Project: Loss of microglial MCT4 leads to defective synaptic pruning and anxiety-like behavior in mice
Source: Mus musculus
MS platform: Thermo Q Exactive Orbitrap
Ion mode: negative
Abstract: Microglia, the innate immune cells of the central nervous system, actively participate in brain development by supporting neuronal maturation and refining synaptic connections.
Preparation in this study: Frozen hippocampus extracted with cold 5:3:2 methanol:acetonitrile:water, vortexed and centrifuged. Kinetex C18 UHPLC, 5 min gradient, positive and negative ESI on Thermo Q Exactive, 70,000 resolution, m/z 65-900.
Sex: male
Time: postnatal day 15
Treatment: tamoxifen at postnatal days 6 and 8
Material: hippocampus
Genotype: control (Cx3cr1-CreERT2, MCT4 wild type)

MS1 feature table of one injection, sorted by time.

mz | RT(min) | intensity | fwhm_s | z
136.014 | 3.69 | 3.6e4 | 2 | -
109.003 | 3.69 | 3.3e4 | 2 | -
79.029 | 3.69 | 3.0e4 | 2 | -
138.029 | 3.69 | 3.0e4 | 2 | -
121.014 | 3.69 | 3.0e4 | 2 | -
144.030 | 3.69 | 2.9e4 | 2 | -
156.055 | 3.69 | 2.9e4 | 6 | -
167.035 | 3.69 | 2.8e4 | 2 | -
197.057 | 3.69 | 2.7e4 | 4 | -
140.024 | 3.69 | 2.7e4 | 2 | -
106.003 | 3.69 | 2.6e4 | 2 | -
200.057 | 3.69 | 2.5e4 | 5 | -
184.025 | 3.69 | 2.4e4 | 2 | -
185.046 | 3.69 | 2.3e4 | 5 | -
183.041 | 3.69 | 2.3e4 | 2 | -
160.014 | 3.69 | 2.1e4 | 2 | -
185.057 | 3.69 | 1.9e4 | 4 | -
162.030 | 3.69 | 1.9e4 | 2 | -
106.016 | 3.69 | 1.8e4 | 4 | -
162.041 | 3.69 | 1.8e4 | 5 | -
137.045 | 3.69 | 1.7e4 | 17 | -
164.045 | 3.69 | 1.6e4 | 2 | -
134.864 | 3.69 | 1.6e4 | 14 | -
104.011 | 3.69 | 1.6e4 | 5 | -
207.042 | 3.69 | 1.5e4 | 2 | -
105.032 | 3.69 | 1.3e4 | 2 | -
208.062 | 3.69 | 1.3e4 | 4 | -
158.022 | 3.69 | 1.2e4 | 6 | -
171.041 | 3.69 | 1.2e4 | 40 | -
224.068 | 3.69 | 1.2e4 | 7 | -
187.025 | 3.69 | 1.2e4 | 7 | -
160.038 | 3.69 | 1.2e4 | 4 | -
154.040 | 3.69 | 1.1e4 | 7 | -
204.052 | 3.69 | 1.1e4 | 4 | -
105.008 | 3.69 | 1.0e4 | 7 | -
156.019 | 3.69 | 1.0e4 | 8 | -
92.032 | 3.69 | 1.0e4 | 12 | -
223.037 | 3.69 | 1.0e4 | 5 | -
115.029 | 3.69 | 8.3e3 | 12 | -
191.056 | 3.69 | 8.3e3 | 4 | -
250.084 | 3.69 | 7.9e3 | 10 | -
149.082 | 3.69 | 7.9e3 | 9 | -
249.089 | 3.69 | 6.6e3 | 10 | -
125.899 | 3.70 | 5.3e4 | 10 | -
132.866 | 3.70 | 2.7e4 | 14 | -
147.945 | 3.70 | 8.4e3 | 7 | -
473.384 | 3.73 | 8.2e4 | 3 | 1
593.372 | 3.73 | 5.5e4 | 3 | 1
248.080 | 3.73 | 4.8e4 | 2 | 2
98.023 | 3.73 | 4.0e4 | 7 | -
365.164 | 3.73 | 4.0e4 | 3 | -
678.552 | 3.73 | 3.9e4 | 34 | -
425.185 | 3.73 | 3.5e4 | 3 | -
180.033 | 3.73 | 2.6e4 | 3 | -
449.294 | 3.73 | 2.3e4 | 3 | -
112.998 | 3.73 | 2.1e4 | 3 | -
130.930 | 3.73 | 1.9e4 | 4 | -
297.243 | 3.73 | 1.3e4 | 2 | -
444.244 | 3.73 | 1.3e4 | 19 | -
403.288 | 3.73 | 9.3e3 | 2 | -
746.513 | 3.73 | 9.0e4 | 2 | 1
467.286 | 3.73 | 9.0e4 | 2 | 1
417.340 | 3.73 | 8.9e4 | 3 | 1
143.070 | 3.73 | 8.9e4 | 4 | -
341.173 | 3.73 | 8.7e4 | 25 | -
87.007 | 3.73 | 8.4e4 | 5 | -
772.528 | 3.73 | 8.3e4 | 2 | 1
245.103 | 3.73 | 8.3e4 | 3 | -
814.539 | 3.73 | 8.0e4 | 2 | 1
173.045 | 3.73 | 7.7e4 | 7 | -
201.076 | 3.73 | 7.3e4 | 4 | -
764.522 | 3.73 | 6.8e4 | 2 | 1
687.578 | 3.73 | 6.3e4 | 2 | 1
766.540 | 3.73 | 5.1e4 | 2 | 1
774.542 | 3.73 | 4.2e4 | 2 | 1
403.324 | 3.73 | 4.1e4 | 2 | -
788.522 | 3.73 | 4.1e4 | 2 | 1
273.134 | 3.73 | 4.0e4 | 5 | -
241.011 | 3.73 | 4.0e4 | 2 | -
187.060 | 3.73 | 3.7e4 | 3 | -
257.103 | 3.73 | 3.7e4 | 3 | -
213.076 | 3.73 | 3.5e4 | 4 | -
97.064 | 3.73 | 3.4e4 | 3 | -
617.481 | 3.73 | 3.3e4 | 3 | 1
241.108 | 3.73 | 3.2e4 | 3 | -
453.270 | 3.73 | 3.1e4 | 2 | -
834.505 | 3.73 | 3.0e4 | 2 | 1
611.383 | 3.73 | 2.9e4 | 2 | -
227.092 | 3.73 | 2.9e4 | 4 | -
738.507 | 3.73 | 2.9e4 | 3 | 1
289.129 | 3.73 | 2.8e4 | 4 | -
407.265 | 3.73 | 2.7e4 | 2 | -
255.087 | 3.73 | 2.6e4 | 5 | -
99.044 | 3.73 | 2.6e4 | 6 | -
203.055 | 3.73 | 2.5e4 | 3 | -
243.087 | 3.73 | 2.4e4 | 3 | -
125.059 | 3.73 | 2.4e4 | 3 | -
107.922 | 3.73 | 2.3e4 | 2 | -
217.107 | 3.73 | 2.3e4 | 3 | -
301.129 | 3.73 | 2.2e4 | 3 | -
579.357 | 3.73 | 2.2e4 | 3 | -
111.007 | 3.73 | 2.2e4 | 3 | -
229.071 | 3.73 | 2.1e4 | 2 | -
419.151 | 3.73 | 2.0e4 | 6 | -
445.238 | 3.73 | 2.0e4 | 20 | -
154.050 | 3.73 | 1.9e4 | 3 | -
461.349 | 3.73 | 1.9e4 | 3 | -
241.217 | 3.73 | 1.9e4 | 2 | -
239.092 | 3.73 | 1.9e4 | 4 | -
885.549 | 3.73 | 1.9e4 | 2 | -
700.528 | 3.73 | 1.8e4 | 2 | -
279.233 | 3.73 | 1.8e4 | 2 | -
411.169 | 3.73 | 1.7e4 | 2 | -
240.081 | 3.73 | 1.7e4 | 3 | -
169.086 | 3.73 | 1.6e4 | 4 | -
237.098 | 3.73 | 1.6e4 | 3 | -
680.549 | 3.73 | 1.6e4 | 10 | -
299.113 | 3.73 | 1.6e4 | 3 | -
199.060 | 3.73 | 1.6e4 | 3 | -
317.124 | 3.73 | 1.6e4 | 3 | -
197.081 | 3.73 | 1.6e4 | 3 | -
641.569 | 3.73 | 1.5e4 | 4 | -
225.113 | 3.73 | 1.5e4 | 3 | -
299.150 | 3.73 | 1.5e4 | 3 | -
164.034 | 3.73 | 1.5e4 | 2 | -
653.458 | 3.73 | 1.5e4 | 10 | -
547.421 | 3.73 | 1.5e4 | 5 | -
779.570 | 3.73 | 1.4e4 | 2 | -
139.075 | 3.73 | 1.4e4 | 2 | -
269.248 | 3.73 | 1.4e4 | 2 | -
247.118 | 3.73 | 1.4e4 | 2 | -
714.508 | 3.73 | 1.4e4 | 2 | -
387.293 | 3.73 | 1.4e4 | 2 | -
139.937 | 3.73 | 1.4e4 | 2 | -
152.001 | 3.73 | 1.4e4 | 2 | -
227.041 | 3.73 | 1.3e4 | 3 | -
313.129 | 3.73 | 1.3e4 | 3 | -
301.094 | 3.73 | 1.2e4 | 3 | -
111.044 | 3.73 | 1.2e4 | 2 | -
257.066 | 3.73 | 1.2e4 | 2 | -
155.978 | 3.73 | 1.2e4 | 2 | -
329.124 | 3.73 | 1.1e4 | 2 | -
112.954 | 3.73 | 1.0e4 | 2 | -
123.044 | 3.73 | 1.0e4 | 3 | -
231.087 | 3.74 | 9.6e4 | 3 | -
207.105 | 3.74 | 8.8e4 | 3 | -
818.591 | 3.74 | 7.1e4 | 3 | 1
285.083 | 3.74 | 6.4e4 | 3 | -
762.508 | 3.74 | 5.3e4 | 2 | 1
844.606 | 3.74 | 4.9e4 | 3 | 1
229.108 | 3.74 | 3.7e4 | 3 | -
173.056 | 3.74 | 3.2e4 | 1 | -
804.574 | 3.74 | 3.2e4 | 2 | -
273.098 | 3.74 | 2.9e4 | 4 | -
271.118 | 3.74 | 2.7e4 | 3 | -
838.534 | 3.74 | 2.7e4 | 2 | 1
185.081 | 3.74 | 2.5e4 | 4 | -
114.018 | 3.74 | 2.5e4 | 5 | -
287.113 | 3.74 | 2.5e4 | 3 | -
231.123 | 3.74 | 2.4e4 | 3 | -
882.529 | 3.74 | 2.3e4 | 2 | 1
112.014 | 3.74 | 2.0e4 | 2 | -
830.591 | 3.74 | 1.9e4 | 2 | -
102.018 | 3.74 | 1.9e4 | 2 | -
331.139 | 3.74 | 1.9e4 | 3 | -
216.051 | 3.74 | 1.8e4 | 2 | -
259.082 | 3.74 | 1.8e4 | 2 | -
776.580 | 3.74 | 1.7e4 | 2 | -
794.547 | 3.74 | 1.7e4 | 2 | -
285.097 | 3.74 | 1.6e4 | 2 | -
261.098 | 3.74 | 1.3e4 | 3 | -
343.139 | 3.74 | 1.3e4 | 2 | -
359.171 | 3.74 | 1.3e4 | 4 | -
227.055 | 3.74 | 1.2e4 | 3 | -
804.612 | 3.74 | 1.2e4 | 2 | -
139.039 | 3.74 | 1.0e4 | 2 | -
315.108 | 3.74 | 9.3e3 | 2 | -
140.985 | 3.75 | 6.6e4 | 4 | -
242.985 | 3.75 | 5.1e4 | 4 | -
315.144 | 3.75 | 2.1e4 | 4 | -
816.579 | 3.75 | 2.1e4 | 3 | -
568.361 | 3.75 | 2.1e4 | 2 | -
130.050 | 3.75 | 1.8e4 | 26 | -
345.155 | 3.75 | 1.7e4 | 3 | -
540.330 | 3.75 | 1.7e4 | 2 | -
244.982 | 3.75 | 1.6e4 | 2 | -
329.160 | 3.75 | 1.3e4 | 4 | -
528.309 | 3.75 | 1.3e4 | 2 | -
878.496 | 3.75 | 1.3e4 | 3 | -
153.018 | 3.75 | 1.0e4 | 2 | -
162.841 | 3.76 | 8.1e4 | 2 | -
164.838 | 3.76 | 7.1e4 | 2 | -
92.926 | 3.76 | 5.9e4 | 3 | -
582.377 | 3.76 | 5.5e4 | 5 | 1
277.051 | 3.76 | 5.5e4 | 12 | -
130.956 | 3.76 | 5.3e4 | 3 | -
259.118 | 3.76 | 4.9e4 | 4 | -
94.924 | 3.76 | 4.1e4 | 2 | -
137.034 | 3.76 | 3.3e4 | 3 | -
243.123 | 3.76 | 3.0e4 | 3 | -
166.834 | 3.76 | 2.9e4 | 2 | -
761.581 | 3.76 | 2.4e4 | 4 | -
580.361 | 3.76 | 2.1e4 | 6 | -
287.150 | 3.76 | 1.3e4 | 3 | -
188.971 | 3.76 | 9.5e4 | 1 | -
187.009 | 3.76 | 9.1e4 | 1 | -
99.924 | 3.76 | 9.1e4 | 6 | -
160.934 | 3.76 | 8.8e4 | 5 | -
130.943 | 3.76 | 8.5e4 | 1 | -
192.958 | 3.76 | 8.3e4 | 2 | -
222.955 | 3.76 | 7.7e4 | 2 | -
135.970 | 3.76 | 6.5e4 | 2 | -
116.920 | 3.76 | 5.9e4 | 2 | -
116.971 | 3.76 | 5.5e4 | 2 | -
160.937 | 3.76 | 5.2e4 | 1 | -
103.038 | 3.76 | 4.7e4 | 4 | -
196.024 | 3.76 | 4.1e4 | 2 | -
554.345 | 3.76 | 4.0e4 | 4 | -
199.097 | 3.76 | 3.6e4 | 3 | -
142.974 | 3.76 | 3.3e4 | 3 | -
112.986 | 3.76 | 3.0e4 | 2 | -
174.933 | 3.76 | 2.4e4 | 4 | -
131.070 | 3.76 | 2.2e4 | 3 | -
137.023 | 3.76 | 2.0e4 | 3 | -
171.101 | 3.77 | 9.8e4 | 2 | -
212.926 | 3.77 | 9.7e4 | 2 | -
271.940 | 3.77 | 9.6e4 | 2 | -
71.012 | 3.77 | 9.0e4 | 4 | -
215.128 | 3.77 | 8.6e4 | 1 | -
174.991 | 3.77 | 8.4e4 | 3 | -
168.988 | 3.77 | 7.9e4 | 2 | -
229.144 | 3.77 | 7.9e4 | 2 | -
161.912 | 3.77 | 6.1e4 | 3 | -
105.959 | 3.77 | 5.4e4 | 2 | -
241.144 | 3.77 | 5.1e4 | 2 | -
212.979 | 3.77 | 4.3e4 | 3 | -
147.945 | 3.77 | 4.1e4 | 2 | -
157.086 | 3.77 | 4.0e4 | 3 | -
85.028 | 3.77 | 3.8e4 | 6 | -
153.867 | 3.77 | 3.5e4 | 3 | -
315.181 | 3.77 | 3.4e4 | 1 | -
227.128 | 3.77 | 2.9e4 | 1 | -
173.117 | 3.77 | 2.7e4 | 2 | -
299.186 | 3.77 | 2.5e4 | 1 | -
301.165 | 3.77 | 2.2e4 | 3 | -
160.976 | 3.77 | 2.1e4 | 2 | -
111.018 | 3.77 | 1.8e4 | 5 | -
100.002 | 3.77 | 1.5e4 | 8 | -
153.991 | 3.77 | 1.4e4 | 3 | -
255.123 | 3.77 | 1.4e4 | 3 | -
203.868 | 3.78 | 1.0e5 | 1 | -
452.278 | 3.78 | 9.5e4 | 5 | 1
75.007 | 3.78 | 8.1e4 | 5 | -
214.921 | 3.78 | 7.1e4 | 3 | -
265.148 | 3.78 | 6.2e4 | 1 | -
442.809 | 3.78 | 5.9e4 | 1 | -
420.805 | 3.78 | 5.8e4 | 1 | -
324.871 | 3.78 | 5.6e4 | 1 | -
213.149 | 3.78 | 5.3e4 | 2 | -
226.943 | 3.78 | 4.0e4 | 1 | -
72.991 | 3.78 | 2.9e4 | 6 | -
185.117 | 3.78 | 2.4e4 | 3 | -
161.044 | 3.78 | 2.2e4 | 3 | -
122.071 | 3.78 | 2.2e4 | 2 | -
171.019 | 3.78 | 2.0e4 | 8 | -
420.971 | 3.78 | 1.9e4 | 3 | -
509.251 | 3.78 | 1.9e4 | 2 | -
298.878 | 3.78 | 1.0e5 | 2 | -
300.874 | 3.78 | 9.8e4 | 2 | -
474.792 | 3.78 | 8.1e4 | 1 | -
99.970 | 3.78 | 8.0e4 | 4 | -
478.293 | 3.78 | 7.2e4 | 4 | 1
440.812 | 3.78 | 7.0e4 | 1 | -
476.789 | 3.78 | 6.8e4 | 1 | -
181.939 | 3.78 | 6.5e4 | 3 | -
460.819 | 3.78 | 6.2e4 | 1 | -
518.790 | 3.78 | 5.2e4 | 1 | -
182.936 | 3.78 | 4.9e4 | 3 | -
284.914 | 3.78 | 4.9e4 | 2 | -
383.875 | 3.78 | 4.5e4 | 1 | -
458.824 | 3.78 | 4.0e4 | 2 | -
205.926 | 3.78 | 3.8e4 | 1 | -
462.816 | 3.78 | 3.8e4 | 2 | -
381.880 | 3.78 | 3.6e4 | 2 | -
680.341 | 3.78 | 3.4e4 | 2 | -
496.787 | 3.78 | 3.3e4 | 2 | -
303.083 | 3.78 | 3.2e4 | 1 | -
520.785 | 3.78 | 3.1e4 | 1 | -
303.903 | 3.78 | 3.0e4 | 2 | -
396.816 | 3.78 | 2.9e4 | 1 | -
138.969 | 3.78 | 2.9e4 | 3 | -
498.782 | 3.78 | 2.7e4 | 2 | -
282.862 | 3.78 | 2.6e4 | 1 | -
917.477 | 3.78 | 2.5e4 | 5 | 2
142.978 | 3.78 | 2.4e4 | 4 | -
224.947 | 3.78 | 2.3e4 | 3 | -
142.980 | 3.78 | 2.2e4 | 2 | -
285.913 | 3.78 | 1.7e4 | 1 | -
354.061 | 3.78 | 1.6e4 | 3 | -
88.039 | 3.78 | 1.5e4 | 7 | -
392.824 | 3.79 | 9.7e4 | 4 | 1
241.906 | 3.79 | 9.5e4 | 3 | -
258.917 | 3.79 | 9.4e4 | 4 | -
146.044 | 3.79 | 8.1e4 | 34 | -
294.895 | 3.79 | 7.6e4 | 3 | -
204.928 | 3.79 | 6.6e4 | 2 | -
624.315 | 3.79 | 6.5e4 | 2 | -
161.888 | 3.79 | 6.4e4 | 4 | -
162.887 | 3.79 | 5.4e4 | 8 | -
516.793 | 3.79 | 5.0e4 | 2 | -
320.062 | 3.79 | 4.9e4 | 8 | -
144.976 | 3.79 | 4.3e4 | 4 | -
138.979 | 3.79 | 4.3e4 | 10 | -
602.346 | 3.79 | 4.1e4 | 2 | -
255.196 | 3.79 | 3.8e4 | 1 | -
177.948 | 3.79 | 3.5e4 | 6 | -
166.890 | 3.79 | 3.1e4 | 8 | -
78.964 | 3.79 | 3.0e4 | 3 | -
100.967 | 3.79 | 2.8e4 | 3 | -
215.009 | 3.79 | 2.7e4 | 12 | -
206.923 | 3.79 | 2.7e4 | 2 | -
203.904 | 3.79 | 2.4e4 | 17 | -
293.898 | 3.79 | 2.2e4 | 3 | -
97.974 | 3.79 | 2.0e4 | 4 | -
259.917 | 3.79 | 1.9e4 | 2 | -
168.042 | 3.79 | 1.9e4 | 5 | -
242.079 | 3.79 | 1.8e4 | 5 | -
282.918 | 3.79 | 1.8e4 | 2 | -
414.819 | 3.79 | 1.4e4 | 4 | -
834.527 | 3.79 | 1.2e4 | 5 | -
376.855 | 3.79 | 1.0e5 | 3 | -
138.889 | 3.79 | 9.8e4 | 6 | -
179.943 | 3.79 | 9.6e4 | 4 | -
290.903 | 3.79 | 9.6e4 | 4 | -
164.888 | 3.79 | 8.8e4 | 7 | -
204.903 | 3.79 | 7.1e4 | 7 | -
374.858 | 3.79 | 6.6e4 | 5 | -
296.937 | 3.79 | 5.7e4 | 3 | -
234.920 | 3.79 | 5.3e4 | 4 | -
171.138 | 3.79 | 5.0e4 | 3 | -
514.797 | 3.79 | 4.2e4 | 3 | -
301.907 | 3.79 | 3.9e4 | 4 | -
298.932 | 3.79 | 3.9e4 | 3 | -
160.888 | 3.79 | 3.7e4 | 6 | -
319.917 | 3.79 | 3.2e4 | 4 | -
329.288 | 3.79 | 2.6e4 | 3 | -
472.797 | 3.79 | 2.5e4 | 3 | -
296.882 | 3.79 | 2.4e4 | 3 | -
291.902 | 3.79 | 2.2e4 | 3 | -
524.278 | 3.79 | 2.0e4 | 6 | -
552.769 | 3.79 | 2.0e4 | 3 | -
274.888 | 3.79 | 1.9e4 | 3 | -
130.086 | 3.79 | 1.8e4 | 3 | -
143.914 | 3.79 | 1.6e4 | 4 | -
294.941 | 3.79 | 1.6e4 | 3 | -
336.841 | 3.79 | 1.4e4 | 4 | -
271.227 | 3.79 | 1.3e4 | 4 | -
237.915 | 3.80 | 6.1e4 | 3 | -
434.824 | 3.80 | 5.9e4 | 4 | 1
202.902 | 3.80 | 5.0e4 | 8 | -
150.888 | 3.80 | 4.7e4 | 4 | -
118.898 | 3.80 | 4.7e4 | 5 | -
256.922 | 3.80 | 4.5e4 | 3 | -
201.903 | 3.80 | 4.1e4 | 11 | -
317.922 | 3.80 | 3.3e4 | 3 | -
390.828 | 3.80 | 2.7e4 | 6 | -
269.212 | 3.80 | 2.1e4 | 3 | -
494.791 | 3.80 | 2.0e4 | 2 | -
120.895 | 3.80 | 1.9e4 | 4 | -
152.885 | 3.80 | 1.7e4 | 5 | -
308.854 | 3.80 | 1.6e4 | 6 | -
512.802 | 3.80 | 1.5e4 | 4 | -
500.278 | 3.80 | 1.4e4 | 5 | -
202.945 | 3.81 | 3.5e4 | 4 | -
146.023 | 3.81 | 2.7e4 | 17 | -
138.018 | 3.81 | 2.5e4 | 8 | -
373.861 | 3.81 | 1.6e4 | 7 | -
167.019 | 3.81 | 1.4e4 | 14 | -
312.855 | 3.81 | 4.6e4 | 6 | -
309.855 | 3.81 | 3.7e4 | 5 | -
306.856 | 3.81 | 2.8e4 | 5 | -
552.294 | 3.81 | 1.7e4 | 2 | -
134.899 | 3.82 | 7.4e4 | 6 | -
199.169 | 3.82 | 5.6e4 | 2 | -
310.854 | 3.82 | 3.0e4 | 5 | -
134.900 | 3.82 | 2.8e4 | 10 | -
136.885 | 3.82 | 2.6e4 | 5 | -
200.949 | 3.82 | 2.2e4 | 7 | -
325.184 | 3.82 | 1.7e4 | 3 | -
375.858 | 3.82 | 1.7e4 | 4 | -
282.251 | 3.82 | 1.7e4 | 7 | -
169.833 | 3.82 | 1.6e4 | 4 | -
311.856 | 3.82 | 1.5e4 | 6 | -
262.818 | 3.82 | 1.5e4 | 12 | -
409.235 | 3.82 | 1.5e4 | 3 | -
112.050 | 3.82 | 1.4e4 | 51 | -
77.968 | 3.82 | 1.4e4 | 9 | -
470.801 | 3.82 | 1.3e4 | 5 | -
111.007 | 3.82 | 1.0e4 | 19 | -
134.937 | 3.82 | 9.3e3 | 5 | -
